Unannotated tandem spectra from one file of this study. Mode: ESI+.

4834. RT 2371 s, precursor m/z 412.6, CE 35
LESS ABUNDANT [8-33%]:
244.9, 285.7, 321.9, 349.8, 351.2, 352.9, 355.5, 356.6, 367.1, 384.1, 386.5, 394.2, 395.2, 400.5, 403.7, 406.6, 412.7
ABUNDANT [33-100%]:
227.0, 367.9, 368.9, 385.6, 403.0

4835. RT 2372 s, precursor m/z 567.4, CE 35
LOW ABUNDANCE [0-8%]:
440.1, 445.4, 547.0
LESS ABUNDANT [8-33%]:
317.1, 418.9, 423.2, 477.1, 480.4, 504.3, 509.7, 523.2, 548.7, 549.5, 550.3, 551.4, 552.3, 556.4, 557.7, 558.5, 561.3
ABUNDANT [33-100%]:
365.7, 555.4

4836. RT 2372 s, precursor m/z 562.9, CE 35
LOW ABUNDANCE [0-8%]:
395.3, 435.9, 445.5, 447.4, 453.0, 473.1, 489.3, 498.8, 499.8, 504.9, 519.0, 520.2, 547.1, 549.5, 550.3
LESS ABUNDANT [8-33%]:
430.0, 472.0, 501.7, 544.8, 545.7
ABUNDANT [33-100%]:
553.5, 554.1

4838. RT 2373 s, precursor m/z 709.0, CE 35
LESS ABUNDANT [8-33%]:
551.1, 578.7, 581.4, 625.2, 630.7, 634.0, 635.4, 638.1, 639.0, 641.3, 642.1, 647.1, 649.0, 664.7, 688.8, 691.3, 694.3, 696.7, 700.6, 708.7
ABUNDANT [33-100%]:
690.5, 699.6

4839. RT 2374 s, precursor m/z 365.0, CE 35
LESS ABUNDANT [8-33%]:
252.2, 289.4, 300.5, 307.2, 308.1, 309.0, 333.3, 339.8, 353.0, 356.5, 361.7, 363.0
ABUNDANT [33-100%]:
305.1, 320.9, 322.0, 323.1, 337.1, 338.8, 347.0, 351.3, 355.6, 365.0

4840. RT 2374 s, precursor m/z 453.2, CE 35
LESS ABUNDANT [8-33%]:
209.1, 323.0, 365.7, 381.1, 394.9, 396.0, 398.0, 408.3, 410.2, 411.2, 426.5, 427.6, 434.5, 435.9, 437.1, 442.5, 443.3, 446.6
ABUNDANT [33-100%]:
409.2, 435.3, 444.3, 453.0

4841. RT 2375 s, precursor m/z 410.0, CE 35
LESS ABUNDANT [8-33%]:
241.0, 295.2, 340.1, 369.8, 381.4, 383.8, 393.2, 394.6, 395.3, 398.8, 399.8, 403.2, 404.5, 410.1
ABUNDANT [33-100%]:
294.3, 365.2, 365.9, 367.0, 391.2, 392.3, 400.7, 401.8

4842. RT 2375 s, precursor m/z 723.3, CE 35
LOW ABUNDANCE [0-8%]:
585.4, 589.4, 593.6, 595.6, 646.9, 649.1, 650.0, 651.9, 659.0, 661.6, 664.7, 678.9, 680.0, 703.5, 711.4
LESS ABUNDANT [8-33%]:
594.5, 706.0, 714.2, 715.1
ABUNDANT [33-100%]:
704.5, 705.4, 713.4

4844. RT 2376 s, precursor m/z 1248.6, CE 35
LOW ABUNDANCE [0-8%]:
636.6, 746.7, 908.2, 911.7
LESS ABUNDANT [8-33%]:
670.1, 866.4, 1005.8, 1044.6, 1087.7, 1100.3, 1115.7, 1157.8, 1162.7, 1167.6, 1181.6, 1232.7, 1233.4
ABUNDANT [33-100%]:
1166.3, 1178.7, 1230.8

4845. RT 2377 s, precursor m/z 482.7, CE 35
LOW ABUNDANCE [0-8%]:
237.2, 354.3, 406.5, 409.4, 410.3, 414.8, 437.3, 438.0, 440.0, 464.0, 472.8, 482.9
LESS ABUNDANT [8-33%]:
240.0, 294.8, 353.2, 408.8, 465.2, 466.4, 467.7, 473.6
ABUNDANT [33-100%]:
470.5, 471.2

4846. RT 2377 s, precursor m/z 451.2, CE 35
LESS ABUNDANT [8-33%]:
367.2, 396.7, 410.2, 410.9, 413.0
ABUNDANT [33-100%]:
386.5, 395.3, 406.2, 407.0, 408.0, 409.6, 424.2, 425.8, 433.1, 434.1, 436.5, 439.0, 439.7, 441.8, 442.7, 444.8, 450.9

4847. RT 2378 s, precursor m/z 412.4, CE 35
LESS ABUNDANT [8-33%]:
245.0, 298.0, 348.0, 350.0, 355.5, 356.3, 358.1, 363.1, 385.0, 386.8, 389.9, 400.6, 401.6
ABUNDANT [33-100%]:
337.2, 367.8, 368.9, 369.8, 385.6, 393.9, 395.2, 403.1, 404.1

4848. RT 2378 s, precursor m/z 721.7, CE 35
LOW ABUNDANCE [0-8%]:
583.8, 588.7, 639.2, 640.0, 648.2, 651.1, 657.2, 658.1, 659.3, 676.8, 706.4, 713.0
LESS ABUNDANT [8-33%]:
527.3, 592.7, 704.0
ABUNDANT [33-100%]:
703.3, 712.3

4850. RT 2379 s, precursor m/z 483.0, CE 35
LOW ABUNDANCE [0-8%]:
237.4, 240.2, 295.1, 352.4, 353.3, 397.1, 402.2, 410.0, 415.1, 416.1, 437.9, 439.0, 457.1, 472.3, 474.5, 476.8, 482.9
LESS ABUNDANT [8-33%]:
408.9, 465.1, 466.4, 473.7
ABUNDANT [33-100%]:
471.3

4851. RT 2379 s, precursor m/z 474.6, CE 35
LOW ABUNDANCE [0-8%]:
411.1, 460.7
LESS ABUNDANT [8-33%]:
311.2, 328.4, 365.3, 389.0, 399.0, 401.3, 407.5, 417.1, 430.0, 431.1, 432.2, 433.1, 459.6, 462.1, 464.8, 465.5
ABUNDANT [33-100%]:
345.3, 346.3, 456.3, 457.4

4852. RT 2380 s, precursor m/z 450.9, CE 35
LESS ABUNDANT [8-33%]:
344.4, 361.2, 364.8, 392.2, 394.1, 413.7, 423.0, 424.0
ABUNDANT [33-100%]:
378.2, 393.2, 406.7, 407.9, 424.9, 432.0, 433.1, 435.4, 436.3, 439.1, 441.2, 442.2, 444.7, 451.0

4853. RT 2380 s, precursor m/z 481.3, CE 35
LESS ABUNDANT [8-33%]:
353.1, 392.6, 406.6, 408.0, 414.0, 415.8, 421.8, 423.0, 436.4, 437.3, 438.3, 440.4, 455.0, 460.7, 463.2, 464.5, 471.5, 472.4, 474.7, 481.1
ABUNDANT [33-100%]:
465.5, 469.2

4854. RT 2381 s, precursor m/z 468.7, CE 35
LESS ABUNDANT [8-33%]:
379.3, 381.0, 395.3, 396.4, 401.1, 409.1, 410.9, 411.9, 423.9, 427.0, 441.9, 452.2, 453.7, 458.6, 460.7, 468.8
ABUNDANT [33-100%]:
424.8, 450.2, 451.2, 456.6, 459.2, 459.9

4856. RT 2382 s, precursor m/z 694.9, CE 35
LOW ABUNDANCE [0-8%]:
353.2, 460.4, 537.2, 555.2, 566.5, 621.9, 630.4
LESS ABUNDANT [8-33%]:
473.4, 588.5, 677.3
ABUNDANT [33-100%]:
686.1

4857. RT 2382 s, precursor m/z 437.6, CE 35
LOW ABUNDANCE [0-8%]:
200.0, 201.1, 272.3, 301.2, 302.3, 356.4, 372.3
LESS ABUNDANT [8-33%]:
199.0, 428.5
ABUNDANT [33-100%]:
427.8

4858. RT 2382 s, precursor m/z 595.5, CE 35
LESS ABUNDANT [8-33%]:
517.1, 518.9, 522.3, 523.2, 527.7, 530.4, 532.0, 534.8, 536.3, 550.5, 554.5, 569.0, 576.0, 579.9, 595.8
ABUNDANT [33-100%]:
551.9, 575.0, 577.5, 581.2, 583.2, 585.7, 586.4

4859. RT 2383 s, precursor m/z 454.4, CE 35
LESS ABUNDANT [8-33%]:
209.2, 336.3, 387.7, 389.7, 409.7, 411.0, 411.8, 414.8, 429.3, 437.1, 439.0, 440.0, 442.6, 443.7, 446.8, 448.1, 449.3
ABUNDANT [33-100%]:
393.8, 435.4, 436.3, 444.8, 445.7

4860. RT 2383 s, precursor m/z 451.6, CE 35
LESS ABUNDANT [8-33%]:
237.3, 337.1, 378.8, 379.8, 394.7, 409.0, 409.9, 410.9, 425.8, 437.9, 440.5
ABUNDANT [33-100%]:
406.7, 407.9, 424.1, 424.9, 433.0, 434.2, 436.3, 439.3, 441.9, 442.9, 451.7

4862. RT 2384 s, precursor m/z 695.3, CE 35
LOW ABUNDANCE [0-8%]:
353.2, 473.5, 537.2, 555.2, 566.6, 622.3, 630.8, 677.0, 677.7
LESS ABUNDANT [8-33%]:
588.5
ABUNDANT [33-100%]:
686.2

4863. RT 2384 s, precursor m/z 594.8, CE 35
LESS ABUNDANT [8-33%]:
528.8, 531.8, 537.1, 537.8, 566.9, 576.2, 583.6
ABUNDANT [33-100%]:
522.2, 534.6, 538.8, 550.1, 551.0, 552.0, 554.8, 574.4, 577.0, 578.5, 580.7, 582.7, 584.9, 585.7, 586.6

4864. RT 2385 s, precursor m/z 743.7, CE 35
LOW ABUNDANCE [0-8%]:
320.2, 614.2, 660.8, 674.6, 681.1, 682.2, 698.8, 727.5, 728.3, 729.0
LESS ABUNDANT [8-33%]:
255.1, 288.3, 436.2, 615.0, 670.8, 678.8, 699.6, 700.6
ABUNDANT [33-100%]:
725.6, 726.5, 734.2, 735.1

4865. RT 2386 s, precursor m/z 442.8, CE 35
LOW ABUNDANCE [0-8%]:
217.1, 272.2, 352.5, 355.2, 379.7, 382.0, 385.1, 402.1, 416.6, 417.5, 434.7, 442.8
LESS ABUNDANT [8-33%]:
216.2, 234.4, 327.4, 398.0, 424.1, 425.1, 427.9, 430.7, 433.7
ABUNDANT [33-100%]:
335.2

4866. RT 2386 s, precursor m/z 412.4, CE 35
LESS ABUNDANT [8-33%]:
227.2, 353.5, 354.6, 368.0, 369.8, 384.0, 386.7, 393.3, 395.1, 397.5, 401.8, 405.2, 410.6, 412.1
ABUNDANT [33-100%]:
327.8, 367.2, 368.9, 385.2, 386.0, 394.3, 402.8, 403.8

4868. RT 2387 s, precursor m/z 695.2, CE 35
LOW ABUNDANCE [0-8%]:
353.2, 537.2, 555.3, 566.6, 621.8, 630.7, 677.0, 677.7
LESS ABUNDANT [8-33%]:
473.5, 588.5
ABUNDANT [33-100%]:
686.2

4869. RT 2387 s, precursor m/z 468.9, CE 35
LOW ABUNDANCE [0-8%]:
393.7, 402.1, 408.0, 454.3, 463.5
LESS ABUNDANT [8-33%]:
240.0, 325.0, 353.2, 405.2, 407.0, 408.9, 410.2, 411.2, 425.1, 451.2, 453.3, 457.2, 458.7, 459.4, 460.2
ABUNDANT [33-100%]:
450.4, 456.4

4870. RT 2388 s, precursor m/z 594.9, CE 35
LESS ABUNDANT [8-33%]:
467.9, 469.3, 485.2, 510.2, 530.7, 533.9, 551.1, 551.8, 568.6, 582.1, 582.9
ABUNDANT [33-100%]:
523.5, 536.1, 550.4, 553.8, 576.4, 577.2, 579.5, 580.5, 585.4, 586.4, 595.1

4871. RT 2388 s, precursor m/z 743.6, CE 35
LESS ABUNDANT [8-33%]:
255.1, 320.2, 337.0, 436.2, 454.4, 614.6, 625.1, 669.6, 675.0, 679.2, 681.7, 698.8, 700.9, 701.5, 724.9, 727.8, 733.1, 735.0
ABUNDANT [33-100%]:
699.5, 725.6, 726.5, 734.3

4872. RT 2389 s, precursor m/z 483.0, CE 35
LOW ABUNDANCE [0-8%]:
237.1, 240.0, 353.1, 402.4, 415.8, 424.6, 438.1, 439.0, 440.1, 463.7, 465.5, 467.3, 472.5, 474.5
LESS ABUNDANT [8-33%]:
294.9, 409.0, 464.8, 466.4, 470.3, 473.6, 476.5
ABUNDANT [33-100%]:
471.1

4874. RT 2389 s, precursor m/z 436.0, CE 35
LOW ABUNDANCE [0-8%]:
171.0, 175.0, 255.1, 272.4, 282.3, 353.3, 371.3, 428.5
LESS ABUNDANT [8-33%]:
199.0, 300.3
ABUNDANT [33-100%]:
426.8, 427.4

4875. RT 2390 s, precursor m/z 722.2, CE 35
LOW ABUNDANCE [0-8%]:
588.5, 659.7, 706.6
LESS ABUNDANT [8-33%]:
527.6, 593.1
ABUNDANT [33-100%]:
703.7, 712.5

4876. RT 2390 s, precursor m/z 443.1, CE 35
LOW ABUNDANCE [0-8%]:
291.3, 379.2
LESS ABUNDANT [8-33%]:
175.2, 216.2, 315.4, 327.3, 370.9, 381.1, 398.5, 399.6, 422.9, 424.0, 425.3, 426.2, 427.5, 431.0, 432.4, 434.9, 436.8, 443.4
ABUNDANT [33-100%]:
335.3, 433.8

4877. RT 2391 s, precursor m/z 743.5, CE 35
LOW ABUNDANCE [0-8%]:
272.2, 288.2, 320.2, 337.2, 615.3, 664.3, 699.0, 700.9, 730.9
LESS ABUNDANT [8-33%]:
255.1, 436.3, 454.3, 614.3, 679.2, 699.6, 724.8, 726.6, 727.7, 728.7
ABUNDANT [33-100%]:
725.6, 734.0, 734.7

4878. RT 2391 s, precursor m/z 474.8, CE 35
LOW ABUNDANCE [0-8%]:
175.2, 310.2, 311.4, 327.4, 328.3, 338.1, 347.2, 430.2, 431.0, 458.1, 459.2, 462.3, 467.2
LESS ABUNDANT [8-33%]:
431.8, 456.2, 457.4, 463.2, 466.3, 474.8
ABUNDANT [33-100%]:
345.3, 346.3, 465.3

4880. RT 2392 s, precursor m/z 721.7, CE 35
LOW ABUNDANCE [0-8%]:
505.1, 588.5, 639.7, 713.0
LESS ABUNDANT [8-33%]:
527.3, 593.0
ABUNDANT [33-100%]:
703.5, 712.4

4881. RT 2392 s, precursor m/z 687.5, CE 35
LESS ABUNDANT [8-33%]:
345.1, 353.2, 461.3, 510.2, 511.0, 537.1, 538.2, 555.3, 556.3, 567.2, 570.7, 572.4, 668.3, 671.7, 674.5, 675.3
ABUNDANT [33-100%]:
460.3, 473.4, 474.4, 669.4, 677.9, 678.6

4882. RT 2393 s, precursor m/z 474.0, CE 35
LOW ABUNDANCE [0-8%]:
175.1, 310.3, 455.4, 456.4, 457.4, 464.4
LESS ABUNDANT [8-33%]:
327.2, 346.3
ABUNDANT [33-100%]:
345.2

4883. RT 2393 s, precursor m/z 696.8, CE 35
LOW ABUNDANCE [0-8%]:
473.5, 474.5, 567.6, 588.5, 589.4, 590.6, 623.1, 631.8, 678.6
ABUNDANT [33-100%]:
687.4

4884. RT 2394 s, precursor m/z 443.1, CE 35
LOW ABUNDANCE [0-8%]:
378.9, 381.4, 401.1, 418.1
LESS ABUNDANT [8-33%]:
216.2, 234.5, 327.4, 376.1, 387.0, 398.8, 424.3, 425.1, 426.6, 427.6, 428.5, 429.8, 430.9, 434.6, 436.7, 442.9
ABUNDANT [33-100%]:
335.1, 433.8

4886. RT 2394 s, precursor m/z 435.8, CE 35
LOW ABUNDANCE [0-8%]:
171.0, 272.3, 282.2, 300.2, 353.3, 355.3, 371.2
LESS ABUNDANT [8-33%]:
199.1
ABUNDANT [33-100%]:
427.0

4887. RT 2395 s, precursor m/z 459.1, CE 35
LESS ABUNDANT [8-33%]:
240.1, 401.7, 402.8, 434.0, 438.8, 443.2, 451.4
ABUNDANT [33-100%]:
344.4, 353.0, 414.3, 415.2, 416.0, 440.4, 441.2, 442.1, 444.1, 446.7, 449.1, 449.7, 450.5, 453.7, 458.9

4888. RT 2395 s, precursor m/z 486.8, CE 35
LESS ABUNDANT [8-33%]:
375.4, 416.1, 422.2, 430.6, 443.1, 459.9, 460.6, 461.8, 473.9, 479.6, 485.0
ABUNDANT [33-100%]:
428.4, 442.4, 444.2, 468.2, 469.3, 470.3, 474.8, 476.9, 477.8, 478.6, 487.0

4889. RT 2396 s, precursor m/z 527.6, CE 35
LESS ABUNDANT [8-33%]:
453.7, 454.9, 463.3, 470.2, 472.2, 488.2, 513.0, 519.5, 521.5
ABUNDANT [33-100%]:
452.6, 468.4, 483.0, 484.0, 485.1, 500.2, 509.0, 509.8, 514.5, 515.4, 517.5, 518.5, 527.3

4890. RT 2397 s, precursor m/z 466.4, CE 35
LESS ABUNDANT [8-33%]:
229.1, 294.9, 344.2, 345.2, 402.3, 405.2, 409.5, 422.0, 422.9, 439.6, 440.8, 449.2, 450.2, 455.9, 460.5, 466.7
ABUNDANT [33-100%]:
200.9, 352.2, 408.8, 448.1, 457.1, 458.1

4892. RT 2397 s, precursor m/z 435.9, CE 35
LOW ABUNDANCE [0-8%]:
199.0, 272.2, 300.3, 353.4
ABUNDANT [33-100%]:
426.9

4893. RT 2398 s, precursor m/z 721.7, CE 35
LOW ABUNDANCE [0-8%]:
505.2, 583.8, 588.6, 639.8
LESS ABUNDANT [8-33%]:
527.3, 593.0
ABUNDANT [33-100%]:
703.4, 712.4

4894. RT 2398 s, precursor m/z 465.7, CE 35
LESS ABUNDANT [8-33%]:
229.0, 294.8, 344.2, 353.1, 354.3, 355.2, 402.4, 407.9, 420.5, 422.0, 427.7, 449.2, 450.4
ABUNDANT [33-100%]:
201.2, 352.3, 408.9, 447.2, 448.2, 453.4, 456.1, 457.1, 458.1

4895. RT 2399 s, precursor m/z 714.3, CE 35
LOW ABUNDANCE [0-8%]:
588.5, 632.1, 641.2, 649.6
ABUNDANT [33-100%]:
696.2, 705.0

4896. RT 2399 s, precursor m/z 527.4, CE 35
LESS ABUNDANT [8-33%]:
453.0, 456.6, 466.4, 470.0, 471.9, 485.0, 486.0, 510.1, 511.5, 514.0, 516.9, 519.6, 524.7
ABUNDANT [33-100%]:
454.4, 482.1, 483.0, 484.0, 509.0, 515.0, 515.9, 517.9, 518.9

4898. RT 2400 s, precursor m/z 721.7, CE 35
LOW ABUNDANCE [0-8%]:
505.3, 583.8, 588.5
LESS ABUNDANT [8-33%]:
527.4, 593.0
ABUNDANT [33-100%]:
703.5, 712.3

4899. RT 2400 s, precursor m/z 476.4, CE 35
LESS ABUNDANT [8-33%]:
237.3, 294.6, 347.3, 395.9, 403.6, 431.9, 433.0, 449.6, 458.5, 459.3, 460.3, 461.4, 463.1, 466.8, 468.4, 476.5
ABUNDANT [33-100%]:
418.9, 457.6, 464.1, 465.6, 467.7, 469.7

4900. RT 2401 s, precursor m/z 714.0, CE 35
LOW ABUNDANCE [0-8%]:
588.5, 631.8, 649.8, 696.5, 697.8, 698.8, 703.8
LESS ABUNDANT [8-33%]:
640.9
ABUNDANT [33-100%]:
695.9, 705.1

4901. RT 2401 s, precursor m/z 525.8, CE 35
LESS ABUNDANT [8-33%]:
391.2, 452.8, 455.3, 462.4, 465.3, 466.2, 469.8, 480.9, 481.9, 483.0, 500.8, 505.3, 508.2, 509.3, 510.3, 513.2, 514.2, 515.2, 517.6, 525.5
ABUNDANT [33-100%]:
507.1, 516.5

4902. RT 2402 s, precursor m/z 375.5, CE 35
LESS ABUNDANT [8-33%]:
265.0, 267.0, 301.8, 309.2, 319.0, 323.1, 330.2, 332.7, 350.9
ABUNDANT [33-100%]:
248.1, 304.1, 314.8, 331.0, 331.9, 333.7, 347.7, 348.7, 349.8, 356.9, 358.0, 366.1, 367.6

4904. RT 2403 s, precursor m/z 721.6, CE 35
LOW ABUNDANCE [0-8%]:
505.5, 583.8, 588.6, 639.4
LESS ABUNDANT [8-33%]:
527.5, 592.9
ABUNDANT [33-100%]:
703.4, 712.4

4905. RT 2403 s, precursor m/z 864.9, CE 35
LESS ABUNDANT [8-33%]:
444.4, 534.0, 602.4, 611.3, 629.3, 647.4, 673.4, 700.5, 718.4, 783.0, 784.8, 789.9, 790.7, 799.7, 800.7, 802.8, 845.0, 852.4
ABUNDANT [33-100%]:
846.3, 847.3, 855.3, 856.0
